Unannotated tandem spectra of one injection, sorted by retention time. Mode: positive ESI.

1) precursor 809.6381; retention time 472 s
184.0732: 100
185.1123: 5
208.0029: 11
625.5151: 5
626.5211: 5
626.5852: 9
749.5027: 6
750.5893: 10
751.5993: 6
809.6451: 6

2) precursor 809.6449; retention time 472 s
146.9899: 6
184.0745: 100
207.9984: 19
264.2614: 6
603.5378: 8
605.5434: 5
625.5126: 5
626.5878: 11
627.5835: 5
750.5729: 11

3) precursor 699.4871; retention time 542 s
115.0802: 68
175.1384: 49
184.0730: 45
327.2361: 57
337.2708: 100
390.2618: 69
447.2950: 76
505.3381: 81
563.3752: 46
680.4694: 53

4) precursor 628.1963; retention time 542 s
223.0616: 59
225.0439: 46
226.0459: 24
285.0130: 40
299.0616: 75
300.0646: 18
303.0229: 20
355.0697: 100
356.0704: 34
359.0293: 35

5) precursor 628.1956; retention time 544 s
223.0672: 54
225.0446: 47
266.9984: 18
285.0102: 54
299.0629: 75
341.0182: 16
355.0714: 100
356.0752: 21
357.0655: 23
359.0301: 32

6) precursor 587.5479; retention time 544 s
171.0257: 5
183.0427: 10
185.0806: 9
228.9468: 5
239.0531: 5
248.0557: 5
381.2938: 6
537.7246: 5
558.0085: 7
587.5499: 100

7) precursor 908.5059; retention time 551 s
146.9842: 5
269.0115: 10
284.0139: 5
305.9818: 100
306.9838: 8
586.6164: 4
604.5275: 5
628.5418: 6
629.5646: 4
908.5146: 34

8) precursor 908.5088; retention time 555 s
273.9236: 6
283.0262: 9
283.9951: 6
284.0179: 6
305.9798: 100
306.9800: 12
327.0106: 6
337.1194: 7
862.4824: 6
908.5121: 32

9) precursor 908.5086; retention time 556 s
165.1998: 7
284.0056: 16
303.9826: 8
305.9785: 100
306.9826: 34
307.9801: 10
603.5463: 11
605.5333: 11
906.5104: 7
908.5145: 51

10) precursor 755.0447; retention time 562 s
184.0738: 100
197.1234: 4
292.2994: 5
313.2003: 4
323.2177: 4
363.2905: 4
475.2778: 5
603.4077: 4
620.4069: 4
679.4544: 8

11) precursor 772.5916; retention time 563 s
98.9891: 3
109.0954: 5
121.1028: 4
184.0747: 100
293.2907: 5
307.2828: 3
631.5624: 17
632.5610: 14
633.5706: 6
770.6314: 3

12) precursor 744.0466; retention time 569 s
117.0927: 7
135.1138: 5
184.0734: 38
267.2718: 9
309.2932: 5
601.5239: 6
603.5335: 19
604.5388: 16
605.5490: 100
606.5566: 26

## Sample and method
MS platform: maXis
This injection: a blank or control run
Study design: Untargeted LC-MS/MS metabolomics of human breast milk samples from healthy donors, extracted with methanol-water and run in plates alongside solvent blanks. The deposit is a sample collection without an intervention or group comparison.
